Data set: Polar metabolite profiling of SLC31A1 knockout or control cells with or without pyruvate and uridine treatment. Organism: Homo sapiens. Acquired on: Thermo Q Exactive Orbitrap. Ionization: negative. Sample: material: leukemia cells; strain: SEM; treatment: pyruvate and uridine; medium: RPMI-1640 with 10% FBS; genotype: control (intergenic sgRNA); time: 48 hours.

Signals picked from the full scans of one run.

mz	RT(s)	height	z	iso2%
359.026	718	4.7e5	-	-
495.080	718	7.8e4	-	-
421.063	718	4.9e5	1	-
247.010	718	4.8e5	1	-
198.060	718	4.7e5	-	-
321.047	718	3.5e5	-	-
154.047	718	2.8e5	-	-
583.117	718	1.4e5	1	-
236.998	718	1.3e5	-	-
647.087	718	1.2e5	-	-
170.995	718	1.1e5	-	-
491.105	718	1.0e5	1	-
463.074	718	8.3e4	-	-
229.959	720	1.4e5	-	-
453.089	720	6.6e5	1	-
362.042	720	6.0e5	-	-
197.999	720	3.2e5	-	-
469.084	720	2.3e5	1	-
185.009	720	2.0e5	-	-
604.071	720	1.4e5	1	-
84.009	720	1.3e5	-	-
360.030	720	1.1e5	-	-
337.059	720	1.1e5	-	-
171.103	720	1.1e5	-	-
458.903	720	1.0e5	-	-
357.047	720	9.8e4	-	-
198.066	720	9.7e4	-	-
300.036	720	9.6e4	1	-
230.986	720	9.4e4	-	-
243.015	720	9.2e4	-	-
275.014	720	9.2e4	-	-
241.035	720	8.8e4	-	-
182.994	720	8.7e4	-	-
168.013	720	8.1e4	-	-
153.977	720	7.6e4	-	-
226.018	722	6.5e5	-	-
201.040	722	1.3e5	-	-
155.018	722	8.6e4	-	-
297.083	722	7.5e4	-	-
364.041	723	2.8e5	-	-
134.025	723	8.4e4	-	-
516.965	723	8.3e4	-	-
154.004	725	3.8e5	-	-
289.057	725	9.0e4	-	-
148.033	725	8.3e4	-	-
112.988	726	3.6e5	-	-
153.990	726	2.7e5	-	-
237.025	726	2.1e5	-	-
395.084	726	1.8e5	-	-
301.021	726	1.2e5	-	-
112.012	726	1.1e5	-	-
375.058	726	1.1e5	1	-
449.094	726	1.1e5	1	-
189.021	726	9.7e4	-	-
379.052	726	9.5e4	-	-
485.022	726	9.2e4	-	-
171.030	726	9.0e4	-	-
229.036	726	8.7e4	-	-
319.049	726	7.9e4	-	-
287.041	727	1.5e5	-	-
461.057	728	8.7e5	1	-
263.041	728	2.1e5	1	-
251.470	728	8.8e4	-	-
153.019	728	8.7e4	-	-
274.057	728	8.7e4	-	-
481.977	729	1.4e5	-	-
80.965	729	9.3e5	-	-
193.035	729	8.3e4	-	-
219.015	729	7.5e4	-	-
247.046	731	1.2e5	-	-
161.036	731	1.2e5	-	-
288.036	731	9.5e4	-	-
304.079	731	8.5e4	-	-
439.074	731	8.4e4	-	-
385.063	731	8.2e4	-	-
340.061	732	9.9e4	-	-
128.035	732	1.1e6	-	-
559.098	732	1.2e5	1	-
154.048	732	8.5e4	-	-
150.002	732	8.5e4	-	-
267.072	733	2.7e5	1	-
339.058	734	8.6e5	-	-
259.046	734	5.7e5	1	-
257.030	734	4.0e5	1	-
130.999	734	7.8e4	-	-
249.062	734	7.6e4	-	-
345.047	734	7.4e4	-	-
421.043	735	3.7e5	1	-
307.031	735	4.9e5	-	-
291.036	735	2.9e5	1	-
219.051	735	9.8e4	-	-
487.073	735	8.2e4	-	-
389.073	735	8.1e4	-	-
199.008	737	1.7e5	-	-
197.998	737	1.6e5	-	-
127.999	737	1.1e5	-	-
363.057	737	9.5e4	-	-
212.002	738	4.0e5	-	-
129.039	738	9.1e4	-	-
377.053	738	7.8e4	-	-
